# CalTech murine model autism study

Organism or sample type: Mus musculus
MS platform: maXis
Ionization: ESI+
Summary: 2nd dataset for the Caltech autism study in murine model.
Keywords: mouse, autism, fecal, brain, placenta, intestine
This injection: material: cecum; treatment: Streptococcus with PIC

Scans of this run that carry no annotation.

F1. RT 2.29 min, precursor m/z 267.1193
1) 86.101=0.45
2) 119.083=0.57
3) 121.066=0.50
4) 139.051=0.45
5) 143.122=0.49
6) 149.068=0.49
7) 161.070=0.61
8) 170.059=1.00
9) 177.087=0.46
10) 192.105=0.92
11) 210.093=0.43
12) 220.133=0.53
13) 221.145=0.70
14) 223.026=0.43

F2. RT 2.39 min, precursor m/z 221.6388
1) 107.051=0.33
2) 130.066=0.04
3) 134.059=0.08
4) 144.048=0.03
5) 155.102=0.03
6) 156.111=0.04
7) 159.958=0.04
8) 162.055=1.00
9) 163.057=0.09
10) 169.062=0.04
11) 177.129=0.05
12) 190.050=0.04
13) 207.023=0.04
14) 207.108=0.06

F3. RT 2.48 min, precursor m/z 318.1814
1) 86.097=0.33
2) 145.088=0.19
3) 159.091=0.34
4) 182.080=0.24
5) 185.123=0.17
6) 188.071=0.37
7) 205.103=0.34
8) 219.093=0.16
9) 270.138=0.17
10) 273.109=0.17
11) 301.159=0.30
12) 316.162=0.25
13) 316.209=0.16
14) 318.178=1.00

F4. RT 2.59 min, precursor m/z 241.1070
1) 107.018=0.04
2) 107.051=0.08
3) 108.051=0.07
4) 123.076=0.07
5) 134.097=0.04
6) 144.099=0.05
7) 149.070=0.06
8) 171.092=0.05
9) 196.136=0.04
10) 199.085=0.05
11) 200.085=0.04
12) 218.154=0.07
13) 226.087=0.09
14) 241.108=1.00

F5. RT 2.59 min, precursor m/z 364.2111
1) 110.069=0.06
2) 120.078=0.10
3) 156.076=0.06
4) 197.130=0.06
5) 207.116=0.08
6) 229.115=0.05
7) 235.100=0.06
8) 285.097=0.05
9) 286.109=0.06
10) 354.679=0.06
11) 362.151=0.05
12) 362.207=0.10
13) 362.690=0.05
14) 364.211=1.00

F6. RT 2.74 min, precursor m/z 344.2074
1) 95.086=0.16
2) 116.071=0.14
3) 137.095=0.11
4) 147.114=0.09
5) 195.085=0.09
6) 232.072=0.08
7) 239.131=0.15
8) 254.197=0.08
9) 263.070=0.08
10) 271.102=0.08
11) 285.130=0.10
12) 327.082=0.13
13) 329.103=0.11
14) 344.210=1.00

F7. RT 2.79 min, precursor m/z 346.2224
1) 86.096=0.17
2) 123.083=0.14
3) 151.111=0.19
4) 156.080=0.14
5) 172.125=0.14
6) 203.127=0.14
7) 283.099=0.34
8) 291.189=0.14
9) 310.212=0.16
10) 311.090=0.46
11) 312.190=0.17
12) 344.161=0.17
13) 344.218=1.00
14) 346.221=0.71

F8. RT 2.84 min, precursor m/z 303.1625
1) 84.081=0.17
2) 95.089=0.15
3) 121.063=0.18
4) 133.065=1.00
5) 134.067=0.32
6) 147.082=0.40
7) 173.094=0.34
8) 180.100=0.31
9) 183.089=0.16
10) 191.103=0.20
11) 239.107=0.49
12) 257.188=0.15
13) 285.159=0.17
14) 290.132=0.21

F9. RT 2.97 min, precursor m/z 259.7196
1) 95.083=0.11
2) 117.071=0.11
3) 126.091=0.12
4) 132.105=0.09
5) 209.108=0.11
6) 209.141=0.11
7) 218.154=0.10
8) 233.193=0.28
9) 242.162=0.11
10) 242.209=0.39
11) 251.210=0.18
12) 258.128=0.10
13) 258.159=0.10
14) 259.718=1.00

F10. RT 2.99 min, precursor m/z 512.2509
1) 84.045=0.21
2) 86.095=0.48
3) 102.055=0.43
4) 120.081=0.21
5) 166.084=0.22
6) 180.100=0.28
7) 212.110=0.24
8) 258.108=0.35
9) 442.241=0.22
10) 509.202=0.35
11) 509.395=0.56
12) 510.254=0.21
13) 510.418=0.24
14) 512.257=1.00

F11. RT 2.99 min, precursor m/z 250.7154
1) 95.087=0.22
2) 124.108=0.11
3) 157.105=0.14
4) 161.129=0.12
5) 173.128=0.17
6) 185.139=0.14
7) 186.136=0.11
8) 191.080=0.11
9) 226.043=0.13
10) 233.197=0.14
11) 241.760=0.13
12) 242.213=0.20
13) 249.111=0.12
14) 250.715=1.00

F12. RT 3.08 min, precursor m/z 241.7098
1) 81.071=0.51
2) 93.067=0.73
3) 119.086=0.83
4) 131.087=0.51
5) 145.099=0.54
6) 159.117=1.00
7) 167.074=0.90
8) 173.022=0.51
9) 173.129=0.49
10) 223.128=0.49
11) 228.196=0.49
12) 233.194=0.83
13) 234.203=0.50
14) 234.251=0.47

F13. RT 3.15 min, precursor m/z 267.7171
1) 84.080=0.53
2) 110.070=0.53
3) 121.107=0.51
4) 143.083=0.73
5) 159.082=0.51
6) 179.147=0.50
7) 187.158=0.65
8) 221.082=0.46
9) 232.183=0.49
10) 241.153=0.47
11) 241.209=0.87
12) 250.206=1.00
13) 257.718=0.42
14) 264.136=0.51

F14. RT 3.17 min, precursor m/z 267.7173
1) 133.102=0.61
2) 144.094=0.53
3) 172.142=0.43
4) 173.136=0.47
5) 195.792=0.44
6) 197.120=0.40
7) 241.200=0.59
8) 250.208=1.00
9) 251.123=0.53
10) 251.215=0.59
11) 252.086=0.45
12) 257.727=0.38
13) 258.721=0.88
14) 259.214=0.97

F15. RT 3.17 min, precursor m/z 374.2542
1) 87.044=0.14
2) 126.093=0.10
3) 130.051=0.09
4) 131.086=0.08
5) 135.117=0.16
6) 141.068=0.09
7) 217.133=0.12
8) 235.114=0.09
9) 311.148=0.08
10) 322.228=0.10
11) 340.709=0.08
12) 356.709=0.08
13) 372.244=0.13
14) 374.253=1.00

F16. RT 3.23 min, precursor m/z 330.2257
1) 81.069=0.09
2) 109.101=0.10
3) 137.100=0.06
4) 149.061=0.12
5) 166.077=0.07
6) 173.054=0.07
7) 183.118=0.07
8) 271.058=0.10
9) 274.183=0.07
10) 285.802=0.06
11) 311.103=0.11
12) 311.197=0.09
13) 312.175=0.06
14) 330.229=1.00

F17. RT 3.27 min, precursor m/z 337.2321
1) 112.113=0.07
2) 129.140=0.20
3) 201.164=0.06
4) 203.223=0.12
5) 212.106=0.06
6) 233.198=0.35
7) 248.168=0.06
8) 270.238=1.00
9) 270.737=0.25
10) 271.242=0.06
11) 279.245=0.17
12) 288.249=0.63
13) 288.746=0.17
14) 320.156=0.06

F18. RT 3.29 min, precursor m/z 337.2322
1) 105.068=0.08
2) 116.069=0.13
3) 129.141=0.15
4) 137.057=0.09
5) 233.196=0.16
6) 270.239=1.00
7) 270.737=0.26
8) 275.149=0.10
9) 287.119=0.09
10) 288.252=0.84
11) 288.753=0.08
12) 320.745=0.08
13) 335.179=0.12
14) 335.234=0.10

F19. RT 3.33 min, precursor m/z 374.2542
1) 85.028=0.07
2) 130.068=0.06
3) 135.121=0.09
4) 136.061=0.08
5) 139.042=0.04
6) 153.124=0.08
7) 157.103=0.08
8) 171.114=0.04
9) 182.092=0.06
10) 297.167=0.08
11) 298.098=0.10
12) 299.096=0.05
13) 372.223=0.10
14) 374.254=1.00

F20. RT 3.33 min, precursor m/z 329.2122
1) 107.054=0.18
2) 129.071=0.24
3) 147.119=0.21
4) 159.120=0.21
5) 185.127=0.18
6) 249.090=0.30
7) 254.203=0.25
8) 258.073=0.19
9) 277.084=0.37
10) 283.104=0.28
11) 295.091=0.39
12) 295.151=0.18
13) 313.110=0.21
14) 329.208=1.00

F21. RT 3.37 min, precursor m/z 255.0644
1) 131.084=0.07
2) 133.030=0.06
3) 145.026=0.09
4) 167.083=0.06
5) 175.108=0.06
6) 180.103=0.06
7) 199.082=0.06
8) 219.134=0.10
9) 222.175=0.06
10) 237.147=0.12
11) 238.208=0.07
12) 245.233=0.08
13) 247.102=0.07
14) 255.062=1.00

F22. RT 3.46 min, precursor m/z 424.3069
1) 114.061=0.41
2) 120.084=0.62
3) 168.084=0.41
4) 180.101=1.00
5) 207.111=0.44
6) 222.113=0.44
7) 299.047=0.51
8) 322.181=0.45
9) 406.210=0.56
10) 406.287=0.49
11) 408.245=0.50
12) 422.137=0.46
13) 422.228=0.44
14) 422.265=0.98

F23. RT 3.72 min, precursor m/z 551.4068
1) 144.067=0.11
2) 209.131=0.08
3) 344.175=0.10
4) 448.338=0.08
5) 490.358=0.09
6) 513.291=0.08
7) 515.386=0.09
8) 518.223=0.09
9) 533.385=0.07
10) 536.236=0.11
11) 549.170=0.08
12) 549.254=0.07
13) 549.430=0.32
14) 551.410=1.00

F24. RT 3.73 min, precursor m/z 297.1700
1) 83.087=0.18
2) 107.050=0.30
3) 124.077=0.30
4) 125.085=0.17
5) 126.092=0.62
6) 164.074=0.15
7) 211.120=0.23
8) 225.140=0.16
9) 235.102=0.17
10) 249.154=0.23
11) 270.138=0.26
12) 283.152=0.19
13) 285.155=0.39
14) 297.170=1.00

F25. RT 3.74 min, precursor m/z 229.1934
1) 86.095=0.04
2) 95.086=0.05
3) 103.126=0.03
4) 135.115=0.03
5) 146.125=0.03
6) 147.117=0.05
7) 159.117=0.08
8) 165.132=0.03
9) 179.147=0.02
10) 187.146=0.02
11) 192.154=0.05
12) 205.157=0.06
13) 220.189=1.00
14) 229.194=0.38

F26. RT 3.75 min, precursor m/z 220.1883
1) 86.096=0.13
2) 105.073=0.14
3) 111.078=0.13
4) 135.100=0.13
5) 147.118=0.22
6) 156.080=0.13
7) 159.119=0.31
8) 190.096=0.15
9) 197.133=0.34
10) 197.161=0.13
11) 208.135=0.15
12) 211.148=0.23
13) 215.123=0.15
14) 220.189=1.00

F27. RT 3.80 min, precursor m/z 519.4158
1) 158.104=0.03
2) 171.118=0.03
3) 184.073=0.07
4) 319.243=0.03
5) 337.256=0.03
6) 448.343=0.34
7) 449.347=0.09
8) 480.274=0.03
9) 498.276=0.03
10) 499.337=0.03
11) 500.281=0.03
12) 516.289=0.04
13) 517.298=0.04
14) 519.416=1.00

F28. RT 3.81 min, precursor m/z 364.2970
1) 117.093=0.06
2) 133.069=0.05
3) 138.133=0.06
4) 238.103=0.06
5) 317.260=0.12
6) 317.306=0.07
7) 329.250=0.08
8) 329.857=0.06
9) 335.267=0.22
10) 346.281=0.09
11) 347.266=0.10
12) 362.227=0.07
13) 362.277=0.05
14) 364.297=1.00

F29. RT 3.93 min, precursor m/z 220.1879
1) 77.038=0.08
2) 105.069=0.07
3) 131.088=0.06
4) 136.072=0.08
5) 154.988=0.06
6) 158.130=0.07
7) 173.133=0.07
8) 174.154=0.09
9) 189.118=0.08
10) 192.161=0.06
11) 196.116=0.06
12) 196.161=0.09
13) 197.149=0.06
14) 220.190=1.00

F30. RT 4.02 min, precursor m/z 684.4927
1) 206.117=0.26
2) 207.120=0.03
3) 277.189=0.03
4) 319.243=0.02
5) 448.356=0.02
6) 462.354=0.02
7) 648.473=0.03
8) 666.476=0.04
9) 667.490=0.02
10) 681.330=0.02
11) 681.443=0.03
12) 682.334=0.02
13) 682.478=0.07
14) 684.494=1.00

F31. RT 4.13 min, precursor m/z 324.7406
1) 93.071=0.14
2) 107.050=0.10
3) 119.087=0.09
4) 145.100=0.09
5) 161.130=0.17
6) 171.149=0.11
7) 177.129=0.09
8) 206.118=0.68
9) 242.177=0.15
10) 289.177=0.11
11) 315.736=1.00
12) 316.241=0.45
13) 316.740=0.14
14) 324.743=0.38

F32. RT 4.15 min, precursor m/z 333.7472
1) 119.087=0.12
2) 149.063=0.23
3) 157.098=0.08
4) 161.131=0.11
5) 206.116=0.69
6) 302.248=0.09
7) 315.221=0.18
8) 315.738=1.00
9) 316.238=0.24
10) 316.737=0.11
11) 318.734=0.10
12) 324.739=0.82
13) 325.241=0.23
14) 325.750=0.15

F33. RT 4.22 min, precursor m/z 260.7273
1) 79.057=0.24
2) 109.100=0.17
3) 112.110=0.17
4) 128.062=0.14
5) 131.084=0.15
6) 139.119=0.20
7) 161.135=0.28
8) 175.155=0.17
9) 179.148=0.22
10) 200.201=0.33
11) 201.162=0.15
12) 237.194=0.15
13) 243.219=1.00
14) 251.725=0.14

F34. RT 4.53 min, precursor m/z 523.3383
1) 131.117=0.48
2) 133.063=0.32
3) 147.115=0.29
4) 159.116=0.37
5) 337.250=0.63
6) 338.257=0.30
7) 394.261=0.45
8) 469.304=0.58
9) 485.375=0.37
10) 487.300=0.32
11) 520.294=0.32
12) 520.359=0.34
13) 521.393=1.00
14) 523.335=0.81

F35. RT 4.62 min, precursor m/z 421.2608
1) 123.079=0.26
2) 231.143=0.25
3) 349.213=0.28
4) 367.226=0.98
5) 368.227=0.26
6) 369.244=0.33
7) 374.177=0.37
8) 385.237=0.82
9) 387.251=0.29
10) 403.242=1.00
11) 404.246=0.36
12) 419.242=0.28
13) 419.292=0.33
14) 421.264=0.28

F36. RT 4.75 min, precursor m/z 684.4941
1) 147.118=0.03
2) 206.118=0.38
3) 207.117=0.04
4) 277.192=0.05
5) 294.216=0.03
6) 492.400=0.02
7) 605.246=0.02
8) 648.476=0.04
9) 664.279=0.03
10) 666.493=0.06
11) 667.483=0.05
12) 681.438=0.02
13) 682.475=0.05
14) 684.492=1.00

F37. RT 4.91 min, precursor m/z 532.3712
1) 394.311=0.20
2) 447.366=0.33
3) 447.867=0.24
4) 448.365=0.16
5) 456.372=0.30
6) 456.874=0.18
7) 465.379=0.41
8) 465.880=0.30
9) 474.385=0.54
10) 474.885=0.29
11) 483.390=1.00
12) 483.889=0.72
13) 484.391=0.19
14) 514.362=0.14

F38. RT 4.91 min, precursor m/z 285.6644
1) 161.132=0.12
2) 206.114=0.20
3) 215.120=0.50
4) 224.123=1.00
5) 233.130=0.67
6) 234.137=0.18
7) 242.138=0.31
8) 260.149=0.22
9) 262.874=0.11
10) 263.148=0.53
11) 271.126=0.12
12) 272.155=0.37
13) 274.156=0.25
14) 283.162=0.15

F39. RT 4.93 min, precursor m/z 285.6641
1) 205.099=0.05
2) 206.111=0.16
3) 215.116=0.19
4) 224.124=1.00
5) 233.129=0.66
6) 242.138=0.13
7) 245.137=0.07
8) 257.093=0.06
9) 260.146=0.16
10) 262.860=0.08
11) 263.150=0.24
12) 272.155=0.60
13) 274.155=0.20
14) 283.159=0.07

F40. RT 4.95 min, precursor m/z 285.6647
1) 196.089=0.11
2) 203.100=0.10
3) 215.119=0.41
4) 224.125=1.00
5) 233.130=0.98
6) 242.135=0.09
7) 245.145=0.14
8) 251.138=0.20
9) 254.150=0.13
10) 260.145=0.14
11) 263.151=0.37
12) 272.155=0.74
13) 274.156=0.25
14) 283.158=0.13

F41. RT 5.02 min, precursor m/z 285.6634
1) 127.074=0.15
2) 190.091=0.15
3) 199.105=0.20
4) 206.099=0.15
5) 224.125=1.00
6) 233.139=0.33
7) 242.140=0.43
8) 248.148=0.20
9) 254.150=0.28
10) 260.156=0.28
11) 261.153=0.19
12) 263.146=0.28
13) 272.153=0.44
14) 275.151=0.47

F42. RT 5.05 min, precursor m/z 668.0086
1) 418.837=0.59
2) 419.339=0.38
3) 427.843=1.00
4) 428.345=0.41
5) 428.844=0.21
6) 436.849=0.39
7) 437.349=0.25
8) 445.853=0.34
9) 446.356=0.27
10) 454.857=0.15
11) 463.864=0.53
12) 464.367=0.41
13) 464.868=0.15
14) 666.477=0.15

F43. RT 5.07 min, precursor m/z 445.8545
1) 230.092=0.28
2) 263.179=0.26
3) 271.206=0.55
4) 289.216=0.31
5) 347.181=0.30
6) 395.293=0.29
7) 418.839=0.32
8) 419.346=0.55
9) 425.329=0.30
10) 427.245=0.77
11) 427.842=1.00
12) 428.348=0.40
13) 436.846=0.33
14) 444.299=0.36

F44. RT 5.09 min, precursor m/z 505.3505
1) 133.100=0.79
2) 159.118=0.52
3) 173.134=0.70
4) 175.148=0.77
5) 187.147=0.58
6) 199.150=0.74
7) 446.817=0.78
8) 451.321=0.56
9) 464.826=0.60
10) 469.343=1.00
11) 473.829=0.49
12) 487.344=0.75
13) 503.304=0.67
14) 503.423=0.66

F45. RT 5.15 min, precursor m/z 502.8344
1) 95.086=0.18
2) 412.324=0.35
3) 417.828=0.86
4) 418.333=0.65
5) 426.835=0.53
6) 427.339=0.48
7) 427.840=0.49
8) 435.838=0.62
9) 436.345=0.35
10) 439.310=0.16
11) 444.847=1.00
12) 445.344=0.56
13) 445.853=0.16
14) 464.287=0.34

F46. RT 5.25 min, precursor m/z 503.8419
1) 394.315=0.14
2) 409.831=0.34
3) 410.333=0.18
4) 412.325=0.15
5) 418.838=1.00
6) 419.338=0.65
7) 419.845=0.12
8) 427.842=0.76
9) 428.343=0.43
10) 428.850=0.17
11) 436.846=0.16
12) 437.348=0.12
13) 485.322=0.22
14) 501.385=0.14

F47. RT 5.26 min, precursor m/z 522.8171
1) 429.303=0.10
2) 437.806=0.14
3) 447.324=0.10
4) 448.339=0.12
5) 482.411=0.10
6) 496.803=0.10
7) 504.808=0.11
8) 505.298=0.10
9) 513.808=0.20
10) 514.311=0.21
11) 520.337=0.20
12) 520.382=0.14
13) 520.785=0.10
14) 522.819=1.00

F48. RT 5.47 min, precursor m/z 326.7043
1) 133.067=0.13
2) 159.116=0.15
3) 226.145=0.13
4) 241.158=0.31
5) 250.161=0.36
6) 259.158=0.24
7) 265.160=0.23
8) 298.136=0.13
9) 303.687=0.67
10) 304.188=0.26
11) 304.686=0.14
12) 315.196=1.00
13) 316.213=0.13
14) 324.202=0.14

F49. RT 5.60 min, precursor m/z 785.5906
1) 129.104=0.15
2) 135.118=0.11
3) 180.099=0.10
4) 189.163=0.13
5) 215.179=0.10
6) 313.083=0.10
7) 317.277=0.15
8) 339.269=0.10
9) 357.277=1.00
10) 358.283=0.52
11) 375.287=0.25
12) 782.389=0.09
13) 782.476=0.10
14) 783.334=0.11

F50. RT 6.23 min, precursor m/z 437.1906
1) 119.088=0.07
2) 121.103=0.05
3) 135.118=0.05
4) 155.009=0.06
5) 159.113=0.06
6) 161.131=0.05
7) 173.134=0.06
8) 175.147=0.05
9) 201.163=0.06
10) 215.180=0.05
11) 303.119=0.05
12) 390.309=0.10
13) 399.312=0.07
14) 437.193=1.00

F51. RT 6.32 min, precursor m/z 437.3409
1) 147.116=0.13
2) 149.138=0.21
3) 159.117=0.17
4) 160.119=0.17
5) 163.153=0.17
6) 185.136=0.21
7) 189.164=0.29
8) 205.195=0.15
9) 245.151=0.12
10) 297.237=0.12
11) 398.808=0.13
12) 419.331=0.16
13) 428.856=0.16
14) 437.337=1.00

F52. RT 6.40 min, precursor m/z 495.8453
1) 163.110=0.14
2) 215.179=0.15
3) 394.309=0.25
4) 399.838=0.15
5) 410.842=1.00
6) 411.344=0.58
7) 419.843=0.39
8) 420.346=0.24
9) 428.851=0.25
10) 429.350=0.26
11) 429.860=0.16
12) 437.340=0.14
13) 441.354=0.27
14) 493.357=0.19

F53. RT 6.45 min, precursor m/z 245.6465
1) 81.071=0.16
2) 124.089=0.23
3) 151.071=0.19
4) 154.026=0.19
5) 169.057=0.20
6) 170.078=0.31
7) 177.046=0.17
8) 187.930=0.17
9) 198.129=0.15
10) 204.112=0.28
11) 205.946=0.16
12) 225.136=0.28
13) 228.134=0.16
14) 234.137=1.00

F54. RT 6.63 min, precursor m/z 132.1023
1) 86.097=0.67
2) 117.046=0.14
3) 132.100=1.00

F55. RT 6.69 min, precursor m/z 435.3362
1) 205.200=0.12
2) 213.179=0.14
3) 254.201=0.13
4) 299.256=0.14
5) 319.242=0.11
6) 381.303=1.00
7) 381.806=0.59
8) 382.304=0.21
9) 390.311=0.46
10) 390.812=0.31
11) 397.309=0.18
12) 399.320=0.31
13) 408.334=0.10
14) 425.354=0.20

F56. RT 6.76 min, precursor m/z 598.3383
1) 123.057=0.09
2) 140.067=0.13
3) 264.272=0.26
4) 286.070=0.34
5) 287.070=0.08
6) 337.270=0.19
7) 362.256=0.12
8) 506.292=0.13
9) 507.302=0.08
10) 554.284=0.08
11) 595.396=0.08
12) 595.437=0.10
13) 596.372=0.07
14) 598.339=1.00

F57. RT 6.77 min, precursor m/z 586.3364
1) 207.005=0.13
2) 243.025=0.14
3) 252.269=0.48
4) 253.273=0.13
5) 286.068=0.80
6) 325.132=0.07
7) 350.244=0.09
8) 494.291=0.34
9) 497.292=0.18
10) 515.306=0.10
11) 533.316=0.12
12) 561.310=0.17
13) 562.312=0.11
14) 586.335=1.00

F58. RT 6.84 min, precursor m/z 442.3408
1) 98.984=0.15
2) 155.010=1.00
3) 173.022=0.22
4) 189.166=0.06
5) 199.147=0.05
6) 229.047=0.44
7) 269.246=0.10
8) 367.220=0.07
9) 388.313=0.17
10) 388.817=0.11
11) 397.316=0.18
12) 406.319=0.06
13) 439.367=0.06
14) 440.367=0.06

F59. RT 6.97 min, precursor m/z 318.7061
1) 147.115=0.07
2) 189.162=0.07
3) 239.157=0.13
4) 248.161=0.07
5) 257.165=0.18
6) 266.171=0.14
7) 275.175=0.09
8) 295.689=0.12
9) 306.187=0.09
10) 307.197=1.00
11) 307.700=0.25
12) 308.199=0.10
13) 316.207=0.24
14) 316.321=0.07

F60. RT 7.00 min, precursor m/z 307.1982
1) 93.070=0.09
2) 95.090=0.13
3) 121.101=0.09
4) 139.001=0.07
5) 171.067=0.08
6) 197.129=0.07
7) 213.049=0.07
8) 248.158=0.11
9) 295.684=0.12
10) 304.692=0.18
11) 305.202=0.15
12) 305.252=0.08
13) 305.309=0.14
14) 307.198=1.00
